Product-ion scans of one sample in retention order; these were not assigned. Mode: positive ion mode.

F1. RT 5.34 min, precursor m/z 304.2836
(304.2834; 599); (213.2136; 120); (212.2106; 842); (92.0070; 73); (91.0029; 1000)

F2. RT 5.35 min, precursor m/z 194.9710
(154.9120; 46); (139.0287; 138); (138.0257; 1000); (130.9199; 41); (123.0000; 99); (110.0257; 199)

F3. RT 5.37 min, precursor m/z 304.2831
(304.2831; 545); (213.2129; 118); (212.2105; 878); (92.0065; 65); (91.0028; 1000)

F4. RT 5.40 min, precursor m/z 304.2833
(304.2834; 732); (284.2780; 39); (254.2641; 52); (228.2065; 32); (213.2130; 111); (212.2100; 923); (92.0067; 86); (91.0027; 1000)

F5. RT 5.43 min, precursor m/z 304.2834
(304.2834; 552); (213.2144; 109); (212.2106; 825); (92.0071; 67); (91.0032; 1000)

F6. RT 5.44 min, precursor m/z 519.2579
(519.2560; 1000); (517.3693; 290); (188.9390; 15); (128.9094; 18); (107.9218; 18); (104.9449; 22)

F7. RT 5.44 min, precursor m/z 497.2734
(497.2749; 1000); (442.2119; 78); (441.2122; 311); (365.1814; 52); (331.0555; 49); (186.9661; 48); (128.9127; 94); (104.9434; 47)

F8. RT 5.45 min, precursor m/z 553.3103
(551.3723; 32); (475.2878; 52); (420.2286; 70); (419.2256; 411); (364.1653; 229); (363.1605; 1000); (308.0952; 74); (307.0940; 541); (251.0246; 186); (228.9587; 37)

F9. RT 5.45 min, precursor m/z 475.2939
(473.3409; 1000); (419.2309; 38); (364.1654; 132); (363.1593; 472); (308.0969; 144); (307.0926; 459); (251.0253; 655); (228.9583; 35)

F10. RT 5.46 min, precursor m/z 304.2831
(304.2831; 501); (285.2884; 33); (284.2738; 51); (266.2633; 36); (213.2117; 173); (212.2101; 724); (92.0076; 86); (91.0026; 1000); (78.9685; 30)

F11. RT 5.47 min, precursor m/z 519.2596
(519.2593; 1000); (517.3672; 785)

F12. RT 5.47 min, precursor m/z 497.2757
(497.2765; 1000); (442.2230; 35); (441.2112; 331); (309.1117; 36); (186.9666; 65); (176.0341; 34); (104.9450; 43)

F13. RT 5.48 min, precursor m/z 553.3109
(475.2896; 34); (420.2283; 62); (419.2256; 227); (365.1659; 39); (364.1637; 202); (363.1604; 1000); (308.0962; 93); (307.0939; 479); (251.0244; 151)

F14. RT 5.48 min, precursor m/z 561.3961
(561.3963; 1000); (559.5086; 51); (521.2686; 36); (519.2593; 272); (337.0926; 55); (228.9585; 38)

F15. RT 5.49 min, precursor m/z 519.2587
(519.2575; 1000); (517.3665; 221); (157.0664; 7); (128.9119; 12); (104.9442; 7)

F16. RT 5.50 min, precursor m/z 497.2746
(497.2747; 1000); (441.2098; 200); (364.1672; 35); (331.2083; 26); (262.9610; 27); (186.9670; 30); (185.0306; 52); (162.0150; 35); (128.9110; 43); (104.9458; 37)

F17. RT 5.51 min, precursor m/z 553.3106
(475.2893; 43); (420.2310; 69); (419.2275; 292); (365.1723; 42); (364.1626; 237); (363.1606; 1000); (308.0968; 121); (307.0930; 506); (252.0294; 47); (251.0240; 175)

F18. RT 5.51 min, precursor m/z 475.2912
(475.2943; 63); (473.3425; 745); (419.2253; 96); (364.1647; 149); (363.1602; 718); (308.0969; 222); (307.0916; 1000); (252.0255; 80); (251.0256; 751); (147.0760; 40)

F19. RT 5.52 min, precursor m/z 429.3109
(429.3114; 1000); (324.3126; 201); (262.9574; 48); (186.9653; 53); (104.9449; 113)

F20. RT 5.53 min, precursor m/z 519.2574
(519.2576; 1000); (517.3652; 103); (363.1633; 5); (316.1807; 5); (251.1162; 9); (251.0298; 6); (187.9663; 5); (186.9636; 14); (128.9119; 6); (107.9196; 8)

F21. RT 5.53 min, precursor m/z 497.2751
(497.2750; 1000); (442.2140; 58); (441.2094; 234); (317.1920; 19); (309.1030; 21); (205.0676; 19); (186.9644; 23); (80.8934; 22)

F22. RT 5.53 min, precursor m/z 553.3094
(476.2963; 34); (475.2930; 69); (420.2263; 75); (419.2276; 268); (365.1667; 36); (364.1663; 216); (363.1598; 1000); (308.0984; 65); (307.0935; 506); (251.0243; 172)

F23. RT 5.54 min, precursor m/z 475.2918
(473.3388; 601); (473.2892; 57); (419.2262; 116); (364.1637; 251); (363.1602; 1000); (308.0958; 202); (307.0928; 988); (252.0272; 86); (251.0246; 677); (147.0794; 59)

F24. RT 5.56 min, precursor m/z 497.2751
(497.2743; 1000); (442.2136; 77); (441.2071; 293); (385.1452; 20); (365.1680; 20); (364.1617; 22); (309.0998; 13); (186.9664; 9); (128.9100; 18)

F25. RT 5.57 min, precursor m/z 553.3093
(475.2909; 66); (420.2310; 86); (419.2281; 277); (365.1658; 36); (364.1633; 245); (363.1609; 1000); (308.0953; 113); (307.0936; 568); (251.0236; 188)

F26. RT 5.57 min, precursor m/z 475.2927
(473.3392; 248); (420.2350; 33); (419.2265; 89); (364.1628; 212); (363.1601; 810); (308.0978; 151); (307.0933; 1000); (252.0286; 107); (251.0239; 908)

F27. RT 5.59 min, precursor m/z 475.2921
(473.3401; 51); (419.2265; 80); (364.1641; 174); (363.1609; 828); (308.0942; 216); (307.0926; 1000); (252.0278; 168); (251.0242; 914); (147.0790; 30)

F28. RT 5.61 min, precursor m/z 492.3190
(441.2142; 88); (420.2305; 86); (419.2238; 197); (365.1668; 55); (364.1653; 355); (363.1586; 1000); (308.0936; 80); (307.0924; 594); (251.0231; 288); (104.9445; 60)

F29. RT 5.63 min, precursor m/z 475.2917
(473.3351; 48); (419.2266; 65); (364.1638; 139); (363.1601; 699); (309.0982; 32); (308.0959; 185); (307.0943; 1000); (252.0303; 153); (251.0244; 869)

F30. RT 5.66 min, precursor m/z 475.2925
(473.3399; 65); (419.2298; 50); (364.1656; 210); (363.1591; 1000); (309.1018; 54); (308.1003; 128); (307.0946; 930); (252.0265; 185); (251.0238; 887); (228.9644; 62)

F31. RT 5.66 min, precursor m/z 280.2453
(263.2209; 397); (194.9696; 671); (116.9406; 814); (98.9267; 1000); (97.0256; 333); (84.0184; 387); (83.0326; 544)

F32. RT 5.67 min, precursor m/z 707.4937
(707.4932; 1000); (392.9874; 32); (343.2077; 34); (309.1803; 31); (228.9582; 91)

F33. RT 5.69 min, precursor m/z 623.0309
(623.0327; 1000); (620.4420; 327); (619.4407; 248); (558.0165; 259); (540.0025; 722); (477.9820; 222); (475.9876; 202); (455.9800; 168); (413.9698; 125); (393.9595; 150)

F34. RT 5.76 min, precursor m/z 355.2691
(355.2704; 1000); (353.1453; 65); (104.9442; 109)

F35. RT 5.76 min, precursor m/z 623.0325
(623.0306; 1000); (620.4450; 155); (558.0121; 246); (540.0048; 780); (477.9853; 264); (475.9890; 157); (455.9815; 136); (415.9638; 117); (413.9697; 134); (393.9602; 136)

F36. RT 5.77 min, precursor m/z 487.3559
(487.3561; 1000); (485.1056; 121); (363.1544; 37); (307.0922; 23); (186.9639; 23); (184.8595; 29); (128.9121; 23); (120.9447; 25); (104.9445; 38)

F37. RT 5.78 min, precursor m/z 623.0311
(623.0314; 1000); (558.0139; 324); (541.0024; 107); (540.0023; 776); (477.9838; 344); (475.9906; 141); (455.9827; 134); (415.9664; 102); (413.9691; 80); (393.9612; 133)

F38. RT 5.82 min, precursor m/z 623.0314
(623.0320; 1000); (558.0157; 217); (541.0078; 76); (540.0036; 787); (477.9825; 406); (475.9875; 133); (455.9816; 124); (415.9645; 81); (413.9706; 82); (393.9592; 138)

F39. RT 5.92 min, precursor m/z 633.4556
(633.4589; 1000); (353.2547; 34); (337.0952; 29); (266.8711; 46); (228.9572; 48); (184.8575; 98)

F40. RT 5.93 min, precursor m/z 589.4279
(589.4281; 1000); (587.5644; 24); (587.3928; 16); (519.2582; 19); (368.8313; 14); (337.0917; 19); (186.9623; 19); (184.8562; 46)

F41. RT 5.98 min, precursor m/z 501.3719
(501.3740; 1000); (498.2688; 29); (268.9778; 45); (244.8188; 31); (186.9652; 83); (184.8589; 61); (176.0341; 32); (172.9452; 42); (104.9443; 113)

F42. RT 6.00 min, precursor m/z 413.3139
(413.3157; 1000); (186.9633; 48); (184.8578; 131); (166.9731; 30); (162.0124; 28); (107.9207; 32)

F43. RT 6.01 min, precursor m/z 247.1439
(165.0807; 71); (148.0521; 222); (125.0451; 127); (124.0443; 1000); (107.0133; 90); (83.0042; 73)

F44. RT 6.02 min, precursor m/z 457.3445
(457.3438; 1000); (193.0515; 29); (184.8575; 102); (80.8961; 51)

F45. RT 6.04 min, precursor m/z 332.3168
(332.3169; 978); (241.2477; 119); (240.2454; 1000); (184.8590; 42); (149.0193; 51); (91.0028; 665)

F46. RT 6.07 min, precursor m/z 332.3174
(332.3169; 739); (241.2486; 161); (240.2449; 1000); (92.0056; 88); (91.0027; 654)

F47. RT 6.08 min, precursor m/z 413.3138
(413.3168; 1000); (185.8580; 54); (184.8565; 191); (128.9087; 74); (104.9449; 65)

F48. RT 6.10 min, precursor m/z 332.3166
(332.3176; 777); (241.2482; 127); (240.2449; 1000); (184.8591; 91); (91.0025; 644)

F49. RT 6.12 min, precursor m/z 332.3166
(332.3163; 906); (241.2480; 201); (240.2452; 1000); (185.8569; 32); (184.8573; 146); (92.0064; 54); (91.0024; 899); (80.8937; 35); (58.0028; 34)

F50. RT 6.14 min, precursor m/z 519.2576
(519.2579; 1000); (228.9635; 19); (188.9384; 21); (186.9639; 54); (185.8564; 21); (184.8586; 100); (128.9109; 27); (120.9247; 17)

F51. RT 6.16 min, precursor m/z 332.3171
(332.3167; 771); (241.2460; 120); (240.2455; 1000); (184.8574; 120); (91.0032; 456)

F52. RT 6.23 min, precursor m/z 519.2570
(519.2568; 1000); (517.3482; 15); (516.3975; 22); (346.7690; 16); (186.9619; 24); (184.8575; 109)

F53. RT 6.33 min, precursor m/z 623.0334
(623.0309; 1000); (558.0148; 234); (540.0024; 896); (477.9849; 272); (475.9912; 157); (455.9846; 172); (415.9629; 120); (413.9702; 137); (393.9621; 147); (184.8571; 191)

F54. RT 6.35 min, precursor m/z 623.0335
(623.0305; 1000); (558.0154; 266); (540.0027; 781); (477.9838; 309); (475.9890; 177); (455.9807; 155); (415.9608; 104); (393.9579; 169); (351.9459; 119); (184.8577; 112)

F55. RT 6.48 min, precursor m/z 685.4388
(685.4373; 1000); (519.2585; 123); (446.7056; 34); (404.9157; 28); (347.7734; 31); (346.7780; 93); (284.7956; 80); (266.8740; 29); (184.8580; 83); (181.0504; 35)

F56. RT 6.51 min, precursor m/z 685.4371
(685.4387; 1000); (520.2604; 27); (519.2562; 76); (424.7526; 29); (347.7781; 26); (346.7703; 52); (284.7990; 39); (242.8290; 39); (185.8564; 37); (184.8589; 132)

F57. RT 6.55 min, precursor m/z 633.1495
(633.1493; 1000); (357.0490; 54); (355.0680; 47); (346.7740; 223); (329.2281; 94); (302.0364; 48); (299.0455; 54); (284.7939; 60); (223.0408; 50); (184.8590; 266)

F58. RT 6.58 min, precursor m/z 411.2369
(371.1393; 54); (351.1645; 56); (330.2278; 263); (329.2278; 1000); (327.2222; 58); (223.0724; 72); (186.9610; 62); (185.8605; 99); (184.8582; 429); (104.9436; 210)

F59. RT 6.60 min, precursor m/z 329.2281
(327.3633; 136); (240.2456; 142); (186.8619; 68); (184.8580; 1000); (162.8705; 53); (104.9461; 66); (91.0017; 161); (80.8959; 57)

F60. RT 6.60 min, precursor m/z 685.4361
(685.4374; 1000); (683.4320; 15); (520.2628; 16); (519.2589; 71); (365.1288; 19); (346.7726; 19); (329.1420; 16); (293.1076; 14); (284.8058; 22); (184.8578; 96)

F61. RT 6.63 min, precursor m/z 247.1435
(184.8581; 202); (165.0744; 72); (148.0514; 328); (125.0476; 179); (124.0440; 1000); (107.0153; 81); (104.9444; 53); (80.8930; 53)

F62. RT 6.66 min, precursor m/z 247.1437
(184.8557; 151); (165.0846; 63); (148.0482; 288); (124.0434; 1000); (107.9199; 52); (107.0123; 88)

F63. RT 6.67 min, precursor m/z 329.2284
(329.2292; 118); (327.3640; 105); (326.3589; 95); (186.8565; 112); (185.8577; 156); (184.8564; 1000); (107.9204; 53); (82.8919; 63)

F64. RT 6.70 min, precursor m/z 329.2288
(327.3716; 101); (202.8706; 56); (185.8593; 77); (184.8582; 1000); (104.9447; 182); (91.0037; 54)

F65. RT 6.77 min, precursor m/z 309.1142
(309.1153; 1000); (307.2997; 246); (253.0862; 232); (221.0985; 232); (184.8577; 259)

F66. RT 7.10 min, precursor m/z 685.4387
(685.4377; 1000); (520.2615; 13); (519.2582; 33); (346.7741; 11); (284.7968; 8); (184.8587; 24)

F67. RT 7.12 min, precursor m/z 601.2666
(521.2654; 42); (520.2623; 267); (519.2584; 1000); (346.7726; 80); (284.7936; 35); (266.8743; 79); (242.8207; 38); (184.8596; 130); (175.0005; 42); (104.9423; 35)

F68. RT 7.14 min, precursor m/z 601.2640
(520.2587; 265); (519.2582; 1000); (284.7975; 59); (271.9547; 31); (269.8568; 36); (266.8739; 57); (202.8689; 43); (185.8547; 30); (184.8582; 251); (104.9465; 35)

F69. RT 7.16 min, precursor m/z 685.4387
(685.4373; 1000); (682.3309; 8); (520.2554; 17); (519.2561; 31); (346.7844; 7); (323.1325; 8); (284.7957; 9); (268.9751; 6); (184.8582; 27); (104.9458; 7)

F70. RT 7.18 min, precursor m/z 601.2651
(599.4572; 55); (521.2654; 63); (520.2626; 315); (519.2582; 1000); (346.7741; 45); (284.7948; 53); (242.8245; 41); (185.8569; 71); (184.8577; 160); (104.9442; 61)

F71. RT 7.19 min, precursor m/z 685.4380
(685.4374; 1000); (683.4328; 5); (683.3354; 8); (520.2602; 17); (519.2564; 43); (346.7730; 11); (284.7977; 6); (266.8660; 6); (185.8629; 7); (184.8572; 30)

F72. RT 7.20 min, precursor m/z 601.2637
(599.4590; 63); (599.3901; 47); (520.2609; 334); (519.2584; 1000); (519.2133; 53); (284.7970; 39); (266.8735; 72); (185.8577; 36); (184.8582; 229); (107.9202; 56)

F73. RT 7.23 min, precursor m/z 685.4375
(685.4377; 1000); (520.2579; 11); (519.2576; 48); (446.7072; 6); (346.7776; 9); (184.8582; 21); (128.9104; 5)

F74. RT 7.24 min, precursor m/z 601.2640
(599.4384; 44); (521.2595; 66); (520.2609; 291); (519.2582; 1000); (519.2051; 31); (266.8694; 59); (226.8529; 48); (184.8574; 153); (181.0513; 38); (104.9462; 39)

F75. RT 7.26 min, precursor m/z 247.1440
(184.8573; 130); (166.9713; 41); (165.0813; 56); (148.0484; 157); (124.0432; 1000); (107.9210; 61); (107.0160; 48); (104.9436; 45); (82.8917; 63); (80.8935; 110)

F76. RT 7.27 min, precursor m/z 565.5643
(565.5566; 170); (327.3217; 268); (311.2976; 190); (310.2926; 788); (309.3073; 133); (299.2865; 229); (284.7930; 128); (283.2623; 155); (282.2603; 1000); (184.8591; 470)

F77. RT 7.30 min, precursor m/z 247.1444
(189.0821; 63); (184.8576; 215); (165.0755; 45); (148.0496; 274); (125.0455; 83); (124.0443; 1000); (107.9196; 47); (107.0134; 72); (80.8932; 98)

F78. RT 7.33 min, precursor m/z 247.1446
(189.0826; 92); (185.8574; 65); (184.9498; 50); (184.8572; 169); (162.8733; 109); (148.0487; 309); (124.0442; 1000); (107.0144; 89); (104.9441; 73); (80.8947; 75)

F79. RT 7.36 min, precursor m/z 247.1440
(184.8589; 199); (162.0150; 59); (148.0510; 135); (125.0473; 67); (124.0438; 1000); (107.0152; 94); (83.0074; 53)

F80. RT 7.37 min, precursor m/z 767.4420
(687.4532; 71); (687.4062; 68); (686.4431; 485); (685.4352; 1000); (520.2699; 78); (519.2535; 95); (366.8051; 77); (266.8782; 51); (184.8586; 123); (102.0797; 62)

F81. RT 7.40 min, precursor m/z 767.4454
(687.4450; 147); (686.4404; 474); (685.4375; 1000); (520.2504; 46); (519.2534; 104); (284.7955; 52); (237.0851; 37); (209.0500; 37); (184.8585; 58); (102.0772; 43)

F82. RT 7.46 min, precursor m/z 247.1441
(185.8593; 55); (184.8575; 68); (166.9728; 68); (165.0787; 52); (148.0471; 117); (125.0500; 125); (124.0441; 1000); (107.9195; 44); (107.0126; 160); (104.9448; 62)

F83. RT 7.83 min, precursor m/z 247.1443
(184.8571; 100); (166.0811; 45); (165.0807; 126); (148.0493; 148); (124.0441; 1000); (107.9193; 47); (107.0137; 49); (104.9450; 105); (82.8904; 48); (80.8936; 65)

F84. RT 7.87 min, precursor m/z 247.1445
(184.8602; 69); (166.9734; 60); (165.0799; 86); (149.0534; 55); (148.0496; 165); (125.0486; 121); (124.0444; 1000); (104.9445; 75); (80.8930; 102)

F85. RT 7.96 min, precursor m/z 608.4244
(608.4210; 1000); (606.4324; 27); (605.4259; 34); (479.2632; 38); (268.9775; 51); (186.9626; 82); (184.8593; 61); (160.9827; 27); (132.9509; 42); (104.9436; 102)

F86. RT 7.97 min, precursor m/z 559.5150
(559.5151; 1000); (557.4839; 38); (520.2623; 31); (519.2589; 77); (371.2108; 30); (327.0143; 33); (237.0868; 30); (184.8606; 63); (122.9982; 54); (104.9440; 129)

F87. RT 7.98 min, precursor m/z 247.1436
(189.0859; 51); (184.8602; 49); (166.9727; 150); (165.0799; 149); (148.0505; 322); (124.0433; 1000); (104.9453; 157); (83.0059; 90)

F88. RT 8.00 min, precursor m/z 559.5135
(559.5161; 1000); (557.4866; 38); (519.2565; 88); (337.0933; 39); (323.1398; 36); (209.9207; 41); (184.8547; 115); (175.0017; 31); (132.9468; 40); (104.9457; 71)

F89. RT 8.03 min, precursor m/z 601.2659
(599.5394; 88); (545.3768; 43); (521.2514; 56); (520.2604; 326); (519.2567; 1000); (337.0879; 43); (268.9787; 55); (186.9634; 93); (184.8564; 55); (104.9440; 69)

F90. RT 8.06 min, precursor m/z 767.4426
(765.4166; 43); (687.4460; 159); (686.4418; 535); (685.4362; 1000); (520.2608; 34); (519.2570; 48); (268.9750; 57); (186.9634; 94); (104.9453; 50); (102.0796; 97)

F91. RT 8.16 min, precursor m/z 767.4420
(687.4432; 101); (686.4405; 527); (685.4343; 1000); (519.2511; 40); (186.9654; 30); (122.9999; 35); (104.9457; 36); (102.0803; 50)

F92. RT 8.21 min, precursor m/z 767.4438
(687.4462; 106); (686.4421; 439); (685.4388; 1000); (102.0791; 61)

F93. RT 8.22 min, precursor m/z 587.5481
(587.5499; 1000); (585.4440; 73); (565.9106; 21); (520.2621; 21); (519.2527; 60); (245.0573; 21); (237.0884; 22); (186.9672; 24); (175.0004; 22); (104.9437; 70)

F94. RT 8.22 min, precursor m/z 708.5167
(664.4573; 356); (663.4562; 652); (609.3999; 133); (608.3962; 397); (607.3918; 1000); (552.3305; 260); (551.3265; 894); (496.2664; 164); (495.2614; 562); (186.9659; 116)

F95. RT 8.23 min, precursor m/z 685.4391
(685.4389; 1000)

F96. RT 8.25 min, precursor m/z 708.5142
(665.4614; 81); (664.4574; 427); (663.4580; 631); (609.3960; 98); (608.3963; 325); (607.3922; 1000); (552.3295; 294); (551.3258; 837); (496.2688; 162); (495.2631; 544)

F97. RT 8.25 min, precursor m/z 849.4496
(687.4456; 128); (686.4429; 491); (685.4387; 1000); (186.9646; 51); (104.9456; 43)

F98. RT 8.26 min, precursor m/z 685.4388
(685.4387; 1000)

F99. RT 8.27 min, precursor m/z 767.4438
(687.4456; 114); (686.4413; 438); (685.4378; 1000); (102.0798; 34)

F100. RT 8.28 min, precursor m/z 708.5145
(664.4603; 330); (663.4555; 712); (609.3960; 107); (608.3958; 448); (607.3920; 862); (552.3326; 328); (551.3261; 1000); (496.2637; 132); (495.2620; 702); (439.1943; 132)

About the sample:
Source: Bacteroides thetaiotaomicron
Acquired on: impact HD
Time: 48 h
Treatment: no supplement (control)
Setting: anaerobic
Medium: diluted BHI
Extract: 50% methanol-water
Strain: VPI-5482
Title: Human Gut Bacteria Pilot Biotransformation
